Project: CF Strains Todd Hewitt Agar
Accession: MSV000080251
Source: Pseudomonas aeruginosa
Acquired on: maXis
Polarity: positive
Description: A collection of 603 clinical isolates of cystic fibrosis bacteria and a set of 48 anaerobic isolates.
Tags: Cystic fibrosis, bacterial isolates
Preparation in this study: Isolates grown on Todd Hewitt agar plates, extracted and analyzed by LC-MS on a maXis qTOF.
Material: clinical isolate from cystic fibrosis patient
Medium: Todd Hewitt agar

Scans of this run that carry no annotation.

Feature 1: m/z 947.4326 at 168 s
947.433, 100
731.316, 46
713.310, 21
603.298, 20
732.324, 14
695.294, 11
612.265, 9
244.126, 9
630.274, 8
543.239, 8
604.300, 8
428.253, 7
714.304, 6
387.184, 6

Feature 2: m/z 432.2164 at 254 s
120.080, 100
227.105, 40
245.131, 34
229.149, 28
78.046, 23
93.934, 22
134.071, 22
316.168, 21
116.074, 21
200.121, 20
226.135, 16
185.970, 16
305.149, 16
347.187, 16

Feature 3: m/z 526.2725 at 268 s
229.155, 100
245.118, 31
184.148, 28
188.066, 25
399.199, 25
140.078, 20
165.015, 19
360.204, 19
278.160, 18
123.924, 18
156.079, 17
421.225, 17
496.731, 17
217.144, 17

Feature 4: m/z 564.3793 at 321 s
564.380, 100
223.111, 37
389.947, 37
176.067, 35
183.151, 33
341.656, 32
450.226, 32
311.979, 31
391.066, 31
131.002, 30
541.223, 30
205.992, 30
252.135, 30
262.998, 29

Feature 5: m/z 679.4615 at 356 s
679.460, 100
412.164, 9
532.124, 9
468.216, 8
637.014, 8
437.190, 8
298.865, 7
392.889, 7
351.191, 7
473.998, 7
636.979, 7
485.909, 7
553.105, 7
463.911, 7

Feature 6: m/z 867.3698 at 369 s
453.166, 100
454.169, 25
455.167, 13
437.188, 7
456.171, 5
453.225, 4

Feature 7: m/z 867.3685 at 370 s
453.166, 100
454.167, 24
455.167, 11
437.186, 6

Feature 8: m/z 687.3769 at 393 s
409.190, 100
410.193, 22
354.161, 14
335.156, 10
411.189, 9
539.269, 9
353.160, 8
549.486, 8
336.147, 8
317.144, 7
378.294, 7
465.034, 7
477.253, 6
243.306, 6

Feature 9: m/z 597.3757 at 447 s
319.224, 100
595.382, 24
301.141, 23
320.225, 20
341.207, 16
143.098, 13
156.081, 11
83.949, 10
321.240, 10
377.224, 10
137.961, 9
176.073, 9
420.239, 9
193.044, 9

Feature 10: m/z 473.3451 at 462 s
473.347, 100
155.109, 19
165.091, 19
422.957, 18
412.325, 16
367.027, 15
465.064, 15
471.353, 15
95.086, 14
415.139, 14
195.104, 14
176.064, 14
413.319, 14
244.900, 13

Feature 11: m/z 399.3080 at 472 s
399.310, 100
329.155, 14
397.228, 14
318.332, 13
95.084, 13
384.350, 12
283.262, 12
162.996, 12
340.284, 12
149.061, 12
171.057, 12
337.207, 11
244.132, 11
373.846, 11

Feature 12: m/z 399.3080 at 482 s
399.306, 100
145.098, 13
347.302, 12
211.051, 12
212.083, 12
110.099, 11
136.929, 10
366.411, 10
228.936, 10
261.174, 9
252.278, 9
142.937, 9
341.003, 9
285.099, 9

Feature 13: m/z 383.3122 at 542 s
383.314, 100
324.327, 56
294.199, 20
109.106, 18
297.279, 17
323.355, 16
173.096, 15
322.245, 14
323.227, 14
148.032, 14
163.971, 14
214.254, 13
102.037, 12
327.235, 11

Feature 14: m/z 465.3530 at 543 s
465.353, 100
377.224, 15
250.139, 15
288.218, 15
239.166, 15
338.185, 14
160.075, 14
277.162, 14
220.178, 14
191.131, 13
107.066, 13
135.076, 13
206.095, 13
265.188, 13

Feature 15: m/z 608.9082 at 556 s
145.082, 100
319.203, 65
383.294, 63
400.236, 60
87.044, 58
261.172, 55
467.308, 54
101.062, 53
117.109, 52
258.156, 52
76.908, 52
606.388, 50
235.164, 49
245.133, 48

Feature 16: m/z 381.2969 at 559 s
214.256, 100
91.057, 88
215.254, 85
280.892, 85
109.100, 82
229.041, 73
231.194, 70
299.103, 66
324.104, 63
107.089, 60
227.129, 60
321.322, 56
325.186, 55
174.092, 49

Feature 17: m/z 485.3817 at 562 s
485.379, 100
158.970, 10
176.065, 10
133.085, 10
242.860, 9
284.814, 9
345.208, 9
399.144, 9
240.231, 8
140.957, 8
136.118, 7
478.215, 7
301.183, 7
371.162, 7

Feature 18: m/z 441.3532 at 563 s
441.353, 100
401.295, 12
291.719, 12
95.082, 12
83.943, 12
135.000, 12
399.326, 12
235.171, 12
301.017, 11
399.183, 11
439.314, 10
381.386, 10
369.366, 10
162.912, 8

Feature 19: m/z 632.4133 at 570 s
632.411, 100
293.170, 30
87.046, 19
572.389, 18
266.140, 16
193.087, 16
211.102, 15
630.410, 12
460.268, 12
290.137, 12
518.266, 11
520.282, 11
219.138, 10
308.142, 10

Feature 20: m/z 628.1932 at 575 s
266.141, 100
355.068, 69
371.100, 62
445.113, 54
460.253, 52
356.069, 52
372.093, 51
223.057, 49
267.140, 49
625.316, 49
568.422, 45
87.043, 40
108.084, 39
215.165, 35

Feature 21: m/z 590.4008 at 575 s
590.403, 100
587.545, 35
478.278, 26
284.813, 21
123.119, 17
213.106, 16
139.034, 16
587.591, 15
155.158, 15
310.180, 15
437.278, 14
310.316, 14
291.158, 14
333.195, 13

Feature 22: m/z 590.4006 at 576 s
590.398, 100
478.275, 42
479.274, 25
95.087, 18
86.097, 18
193.124, 17
343.724, 17
481.256, 17
165.098, 16
125.132, 15
475.348, 15
130.161, 14
197.117, 14
327.348, 14

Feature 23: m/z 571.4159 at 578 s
571.412, 100
569.306, 15
569.840, 15
144.077, 14
149.064, 14
133.087, 13
205.126, 13
200.033, 13
326.168, 13
135.092, 12
200.130, 11
271.162, 11
227.074, 11
375.982, 11

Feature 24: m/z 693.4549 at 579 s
693.454, 100
437.217, 20
552.497, 17
549.484, 16
506.353, 15
505.348, 15
691.451, 14
551.501, 13
239.237, 12
211.094, 12
691.502, 10
282.280, 10
550.491, 9
413.294, 9

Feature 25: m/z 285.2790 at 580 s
175.062, 100
186.055, 46
188.069, 43
146.058, 38
147.068, 15
189.081, 12
198.089, 12
88.993, 11
214.088, 11
201.109, 11
202.086, 11
152.062, 11
200.071, 11
212.877, 11

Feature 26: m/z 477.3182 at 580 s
477.319, 100
365.192, 41
311.301, 23
312.298, 21
153.055, 17
366.196, 16
167.072, 14
169.041, 14
332.971, 13
181.123, 12
101.058, 12
150.031, 12
417.304, 12
310.059, 11

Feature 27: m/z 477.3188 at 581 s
477.319, 100
153.056, 41
365.196, 30
311.297, 22
293.171, 14
195.052, 14
235.066, 13
376.399, 13
474.392, 13
299.354, 13
171.068, 13
313.305, 12
279.156, 12
366.195, 12

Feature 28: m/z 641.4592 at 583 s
477.317, 100
280.154, 81
298.164, 75
478.325, 58
262.141, 46
278.143, 33
365.193, 32
279.146, 27
527.316, 26
235.147, 26
639.431, 25
281.185, 23
532.290, 23
317.190, 22

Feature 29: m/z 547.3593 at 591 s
157.083, 100
413.266, 49
414.269, 19
189.015, 14
158.086, 14
413.309, 12
163.072, 8
545.406, 8
209.126, 8
545.328, 8
414.977, 8
193.011, 8
302.180, 8
529.449, 8

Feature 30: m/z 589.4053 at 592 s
199.130, 100
413.265, 39
286.142, 25
587.552, 23
309.324, 19
317.198, 16
414.276, 16
214.123, 14
197.115, 13
361.220, 13
304.150, 12
378.217, 12
399.744, 12
162.996, 12

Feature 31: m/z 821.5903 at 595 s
821.592, 100
763.502, 17
784.554, 14
177.118, 12
707.975, 12
339.155, 11
357.139, 11
186.125, 11
703.544, 11
486.364, 11
651.424, 11
297.279, 10
407.162, 10
342.789, 10

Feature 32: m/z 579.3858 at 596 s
579.382, 100
577.368, 67
467.259, 39
465.243, 20
468.252, 20
576.377, 20
465.295, 13
397.449, 13
282.276, 12
371.158, 12
353.112, 12
452.397, 11
115.074, 11
417.236, 10

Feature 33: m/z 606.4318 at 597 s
276.159, 100
606.433, 70
364.170, 45
258.146, 42
322.163, 41
277.165, 27
336.182, 26
304.153, 23
604.411, 23
157.121, 21
323.167, 21
604.534, 21
121.103, 20
434.290, 19

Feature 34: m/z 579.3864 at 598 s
579.386, 100
577.368, 34
465.245, 11
466.238, 11
467.261, 10
80.946, 9
469.267, 8
576.915, 7
560.522, 7
234.193, 7
371.137, 7
149.098, 7
274.930, 7
163.082, 7

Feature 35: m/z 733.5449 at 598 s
733.540, 100
591.534, 11
560.395, 9
730.505, 9
533.152, 9
100.852, 9
254.103, 9
344.046, 9
87.057, 8
267.080, 8
731.464, 8
731.499, 8
589.510, 8
729.980, 8

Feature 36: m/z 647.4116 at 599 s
647.413, 100
281.137, 44
235.131, 31
645.410, 22
263.127, 20
587.391, 19
179.100, 19
589.399, 17
426.209, 17
282.148, 16
475.265, 15
465.017, 15
157.129, 14
450.286, 14

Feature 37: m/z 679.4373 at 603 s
679.438, 100
677.418, 63
237.072, 33
465.335, 23
577.452, 21
193.083, 21
495.266, 17
607.386, 16
477.313, 16
240.094, 15
619.396, 14
186.122, 13
619.431, 13
117.109, 13

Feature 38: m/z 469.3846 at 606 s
469.386, 100
89.063, 12
95.086, 8
131.089, 8
96.085, 8
397.264, 8
422.659, 7
466.520, 7
309.289, 6
227.174, 6
164.084, 6
399.244, 6
357.148, 6
117.088, 6

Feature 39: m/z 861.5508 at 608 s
415.174, 100
527.301, 97
471.237, 94
528.303, 33
581.234, 31
416.175, 31
563.225, 27
472.241, 25
861.547, 21
637.301, 17
731.414, 16
619.291, 16
675.351, 15
564.229, 11

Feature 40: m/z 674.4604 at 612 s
674.455, 100
294.137, 89
335.219, 63
421.254, 32
293.172, 32
208.129, 27
562.331, 27
280.166, 25
422.267, 22
211.091, 20
194.129, 20
671.437, 19
165.086, 19
239.096, 19

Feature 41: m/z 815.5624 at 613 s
815.561, 100
273.184, 53
117.096, 51
233.174, 39
175.134, 38
118.094, 36
244.164, 29
215.147, 26
186.122, 25
813.598, 23
293.706, 20
157.106, 20
374.238, 19
166.128, 19

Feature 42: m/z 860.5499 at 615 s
860.548, 100
858.539, 21
326.233, 18
858.182, 18
164.918, 16
114.070, 16
99.081, 16
107.926, 15
690.975, 14
157.119, 14
749.401, 13
691.500, 13
270.309, 13
534.301, 13

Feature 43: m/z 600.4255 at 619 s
600.426, 100
225.075, 63
488.295, 52
490.315, 51
378.187, 39
376.174, 34
264.128, 32
207.060, 25
172.146, 22
312.306, 22
416.275, 21
491.320, 21
455.172, 20
227.087, 20

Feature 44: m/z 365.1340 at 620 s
183.197, 100
204.035, 92
185.886, 84
135.086, 76
151.078, 71
171.075, 71
293.099, 64
349.313, 61
268.296, 59
363.112, 54
303.118, 53
130.073, 51
307.334, 51
240.749, 46

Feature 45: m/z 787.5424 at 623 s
787.546, 100
728.527, 24
786.009, 20
87.044, 18
174.937, 16
386.321, 16
344.927, 15
240.881, 15
785.521, 14
572.658, 14
437.196, 14
618.514, 13
727.517, 13
650.263, 13

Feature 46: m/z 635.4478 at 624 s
635.450, 100
633.430, 69
157.084, 40
521.315, 22
522.310, 21
633.527, 19
523.331, 17
234.193, 14
298.996, 14
307.111, 14
252.881, 14
525.344, 14
363.201, 14
213.109, 13

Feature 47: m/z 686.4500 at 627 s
683.493, 100
686.454, 86
684.490, 50
519.357, 37
200.119, 24
549.478, 22
684.429, 22
183.207, 20
520.380, 18
683.434, 17
683.225, 17
248.171, 16
288.246, 16
683.620, 16

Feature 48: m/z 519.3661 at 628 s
519.366, 100
408.244, 40
407.239, 37
517.357, 30
517.454, 27
517.390, 25
149.099, 20
172.044, 19
378.299, 19
219.097, 19
375.235, 19
475.298, 18
307.112, 17
516.228, 17

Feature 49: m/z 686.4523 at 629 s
683.498, 100
684.505, 75
686.454, 68
684.446, 59
519.372, 41
87.047, 41
203.131, 36
229.141, 36
200.121, 33
549.498, 29
414.768, 25
287.189, 23
611.334, 23
216.165, 22

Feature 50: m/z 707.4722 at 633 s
707.473, 100
705.465, 46
704.468, 32
704.969, 31
563.501, 24
233.172, 24
372.249, 18
99.082, 17
87.044, 15
177.121, 15
409.283, 15
664.460, 15
705.391, 15
101.098, 14

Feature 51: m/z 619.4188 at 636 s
619.416, 100
573.365, 15
559.529, 14
616.605, 14
351.087, 13
311.216, 13
616.559, 12
206.136, 12
395.277, 12
508.294, 12
616.447, 12
617.507, 12
507.292, 12
370.333, 12

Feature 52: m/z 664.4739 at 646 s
664.477, 100
311.290, 44
553.351, 43
662.487, 36
436.263, 25
661.450, 25
550.360, 20
306.134, 18
552.347, 18
233.173, 17
254.987, 17
492.340, 17
242.293, 16
325.145, 16

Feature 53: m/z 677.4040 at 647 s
677.405, 100
320.865, 25
675.468, 23
675.379, 23
305.193, 16
571.501, 16
103.909, 15
365.136, 15
495.273, 15
352.790, 15
387.207, 15
455.272, 15
608.410, 15
299.191, 15

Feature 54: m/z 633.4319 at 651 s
633.433, 100
631.394, 34
521.303, 29
522.305, 26
241.068, 15
537.315, 14
335.125, 11
357.012, 10
177.071, 10
467.210, 10
371.205, 9
522.351, 9
631.529, 9
463.141, 9

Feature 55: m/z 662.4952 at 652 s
662.493, 100
660.475, 50
527.278, 36
138.064, 34
90.060, 32
216.923, 32
658.643, 32
87.053, 31
341.344, 31
496.331, 31
616.983, 31
235.134, 30
254.280, 30
115.078, 29

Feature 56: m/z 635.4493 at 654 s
635.450, 100
633.435, 51
158.966, 8
467.199, 8
524.331, 7
243.078, 7
523.323, 7
521.320, 6
523.466, 5
603.213, 5
563.298, 5
579.393, 5
289.991, 5
311.308, 5

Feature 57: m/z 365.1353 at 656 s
331.022, 100
349.312, 98
184.164, 97
140.070, 79
99.851, 78
363.161, 78
242.278, 76
365.137, 73
278.163, 70
158.964, 61
184.191, 58
363.191, 51
363.123, 49
352.403, 48

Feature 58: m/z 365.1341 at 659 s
221.238, 100
184.165, 87
226.939, 87
184.884, 84
363.208, 80
337.951, 71
226.269, 56
145.158, 51
291.162, 51
361.688, 51

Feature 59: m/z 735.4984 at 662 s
735.494, 100
239.091, 34
733.484, 33
257.098, 13
733.978, 11
675.467, 10
673.459, 9
219.062, 8
218.141, 8
286.173, 7
222.089, 7
367.236, 7
396.918, 7
677.492, 7

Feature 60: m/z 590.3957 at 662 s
587.543, 100
588.548, 98
590.391, 22
408.253, 14
441.340, 14
284.907, 13
442.327, 13
588.878, 13
552.861, 12
269.165, 12
557.991, 12
588.381, 11
87.055, 11
229.004, 11

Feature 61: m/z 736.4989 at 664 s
736.509, 100
734.506, 45
239.094, 44
732.510, 38
733.561, 33
647.408, 30
240.090, 27
733.477, 27
675.472, 27
563.352, 25
447.300, 20
536.028, 20
127.961, 19
450.998, 18

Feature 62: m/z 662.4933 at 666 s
662.493, 100
550.374, 29
551.368, 25
420.304, 19
660.374, 17
422.289, 16
510.564, 16
524.335, 16
292.198, 15
660.521, 14
261.184, 14
425.053, 13
479.319, 13
123.007, 13

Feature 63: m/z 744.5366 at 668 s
744.537, 100
742.518, 23
684.517, 17
371.233, 16
631.392, 14
479.019, 13
308.168, 13
700.415, 13
253.109, 12
261.164, 12
366.213, 12
116.113, 12
390.148, 12
214.074, 12

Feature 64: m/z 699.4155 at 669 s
699.416, 100
351.225, 9
117.093, 8
141.864, 8
313.203, 8
234.178, 8
656.972, 8
350.202, 8
611.890, 7
186.122, 7
481.812, 7
697.571, 7
80.951, 7
449.014, 7

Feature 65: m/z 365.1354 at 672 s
183.189, 100
241.129, 66
363.196, 66
86.099, 62
128.951, 62
223.052, 62
199.972, 61
316.884, 61
226.953, 59
324.327, 59
165.097, 56
135.116, 54
162.053, 53
241.904, 48

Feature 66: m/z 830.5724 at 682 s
830.578, 100
828.561, 26
826.593, 20
394.189, 18
679.484, 15
295.117, 14
718.435, 14
399.227, 14
629.016, 14
654.472, 14
88.047, 14
334.154, 14
339.987, 14
576.361, 13

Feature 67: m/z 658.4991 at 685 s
658.497, 100
656.486, 52
225.076, 19
546.375, 14
544.358, 14
545.363, 9
434.248, 8
432.235, 7
547.375, 7
196.863, 6
388.241, 5
389.261, 5
186.117, 5
549.326, 5

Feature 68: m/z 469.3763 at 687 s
469.374, 100
198.964, 94
467.299, 90
287.172, 81
107.969, 77
222.927, 77
176.063, 74
177.105, 73
263.024, 72
135.014, 69
230.258, 67
172.135, 65
311.091, 65
92.977, 63

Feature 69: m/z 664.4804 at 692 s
661.458, 100
664.479, 75
662.468, 43
244.153, 13
429.263, 12
227.094, 10
87.042, 10
229.140, 10
660.512, 10
510.564, 10
646.481, 10
353.258, 9
464.215, 9
506.933, 9

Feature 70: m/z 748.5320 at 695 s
748.528, 100
688.513, 50
746.403, 17
409.275, 17
667.540, 16
689.515, 16
703.396, 15
637.410, 15
226.950, 14
396.293, 14
442.273, 13
215.163, 13
409.878, 13
668.532, 12

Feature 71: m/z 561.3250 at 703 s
561.327, 100
559.384, 52
559.513, 38
515.307, 19
559.452, 16
135.003, 14
516.323, 12
191.127, 12
311.994, 12
317.174, 11
304.154, 11
431.273, 11
287.157, 10
457.275, 10

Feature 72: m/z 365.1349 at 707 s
97.065, 100
324.326, 81
349.313, 59
365.134, 55
197.981, 54
335.304, 54
283.256, 33

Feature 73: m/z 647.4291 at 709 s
608.417, 100
647.428, 16
609.420, 10
645.489, 10
608.496, 10
645.415, 10
273.195, 9
645.919, 8
351.209, 8
173.151, 8
645.502, 8
452.122, 7
271.705, 7
410.304, 7

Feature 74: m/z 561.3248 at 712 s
561.324, 100
559.382, 73
559.517, 32
515.310, 19
93.073, 16
478.815, 13
558.495, 13
199.004, 12
310.851, 11
559.667, 11
103.054, 11
158.961, 11
503.283, 10
519.363, 10

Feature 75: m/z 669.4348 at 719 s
669.438, 100
226.952, 29
666.481, 26
667.802, 22
283.263, 21
474.378, 19
175.029, 18
517.333, 18
286.173, 17
321.147, 16
329.191, 16
503.291, 16
534.989, 16
557.465, 16

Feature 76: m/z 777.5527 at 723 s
777.551, 100
775.537, 23
718.532, 21
285.103, 17
243.292, 16
576.507, 15
342.225, 14
370.010, 14
226.952, 14
360.965, 14
132.099, 13
161.147, 12
664.420, 12
621.405, 12

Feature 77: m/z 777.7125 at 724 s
777.716, 100
775.694, 34
717.673, 26
437.971, 20
218.970, 16
775.770, 16
177.156, 15
341.239, 15
445.216, 15
214.198, 14
437.289, 14
298.349, 13
159.002, 13
571.126, 13

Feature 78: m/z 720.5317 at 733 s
720.532, 100
608.406, 66
200.113, 28
87.044, 28
324.147, 26
177.067, 25
255.160, 19
496.279, 18
279.073, 17
211.156, 17
215.141, 17
197.093, 16
239.235, 16
242.137, 16

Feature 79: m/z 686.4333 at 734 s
686.426, 100
226.941, 56
660.037, 52
244.164, 48
186.122, 46
684.419, 46
185.135, 46
185.969, 44
457.270, 44
491.464, 44
229.138, 42
343.225, 42
619.381, 42
595.764, 41

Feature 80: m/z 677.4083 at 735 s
677.408, 100
675.555, 21
373.161, 18
552.361, 18
467.317, 17
186.119, 17
569.351, 16
617.265, 16
508.357, 15
226.955, 14
252.969, 14
324.250, 14
327.192, 14
166.091, 14

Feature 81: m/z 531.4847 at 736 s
531.485, 100
158.964, 26
529.400, 19
226.955, 18
162.057, 13
100.111, 11
377.198, 11
443.044, 11
94.063, 11
429.290, 11
90.996, 10
371.161, 10
389.662, 10
191.053, 10

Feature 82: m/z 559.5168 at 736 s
559.517, 100
135.005, 35
556.989, 24
215.099, 22
269.872, 21
555.887, 21
150.122, 21
311.296, 21
557.495, 20
336.981, 19
217.122, 19
313.295, 19
78.980, 18
229.213, 18

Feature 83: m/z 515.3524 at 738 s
515.357, 100
513.411, 41
176.066, 33
226.950, 21
210.179, 18
512.323, 17
162.058, 15
290.362, 15
102.088, 15
182.952, 14
169.208, 14
175.043, 14
412.269, 13
175.954, 13

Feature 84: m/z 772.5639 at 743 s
772.566, 100
111.041, 26
439.138, 25
519.364, 23
391.281, 21
267.166, 17
207.131, 17
254.149, 17
425.259, 17
249.911, 16
582.377, 15
180.101, 15
226.948, 15
409.289, 15

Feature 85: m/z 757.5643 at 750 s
757.562, 100
206.149, 18
281.048, 16
216.917, 16
227.199, 16
299.058, 15
641.403, 14
186.118, 14
672.425, 14
169.032, 14
240.092, 14
526.363, 13
469.009, 13
515.294, 13

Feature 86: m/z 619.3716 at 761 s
619.365, 100
617.464, 28
617.391, 15
219.133, 14
573.358, 14
616.611, 13
243.093, 12
226.957, 12
358.182, 12
216.928, 12
467.213, 12
357.937, 12
617.553, 12
346.188, 11

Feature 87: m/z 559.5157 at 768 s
559.517, 100
557.465, 26
162.049, 17
204.985, 17
230.977, 16
242.279, 16
425.152, 16
273.982, 16
311.303, 16
176.063, 15
134.018, 15
90.977, 14
226.947, 14
556.514, 14

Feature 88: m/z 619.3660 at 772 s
619.368, 100
537.394, 29
557.449, 22
144.073, 18
584.389, 16
617.459, 16
120.985, 16
583.361, 16
617.389, 16
429.302, 15
490.140, 14
134.021, 13
291.228, 13
476.461, 13

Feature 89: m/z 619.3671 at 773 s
619.364, 100
617.466, 27
573.357, 24
617.346, 22
617.401, 22
537.398, 21
616.581, 15
353.166, 14
235.159, 13
355.115, 13
176.059, 13
207.179, 12
218.918, 12
357.148, 12

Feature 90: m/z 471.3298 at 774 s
471.330, 100
469.389, 21
393.126, 15
313.098, 14
168.893, 13
283.270, 12
199.130, 12
287.046, 11
414.436, 11
213.008, 11
243.081, 10
204.080, 10
465.923, 10
147.020, 10

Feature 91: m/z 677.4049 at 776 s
677.402, 100
537.389, 39
216.921, 26
538.390, 24
132.988, 24
226.951, 23
675.444, 22
133.085, 21
513.126, 21
434.898, 16
264.967, 16
408.767, 14
282.322, 13
539.004, 13

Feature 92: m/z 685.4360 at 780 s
685.433, 100
683.432, 6
97.101, 5
557.359, 4
86.095, 4
426.382, 4
378.867, 4
668.795, 4
133.101, 4
254.909, 4
360.442, 4
499.340, 4
584.767, 4
137.108, 4

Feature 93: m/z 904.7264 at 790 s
242.284, 100
663.450, 26
664.451, 23
430.914, 14
243.286, 13
241.178, 10
241.102, 10
607.397, 9
552.332, 7
904.727, 7
608.409, 7
362.930, 6
244.134, 6
226.953, 5
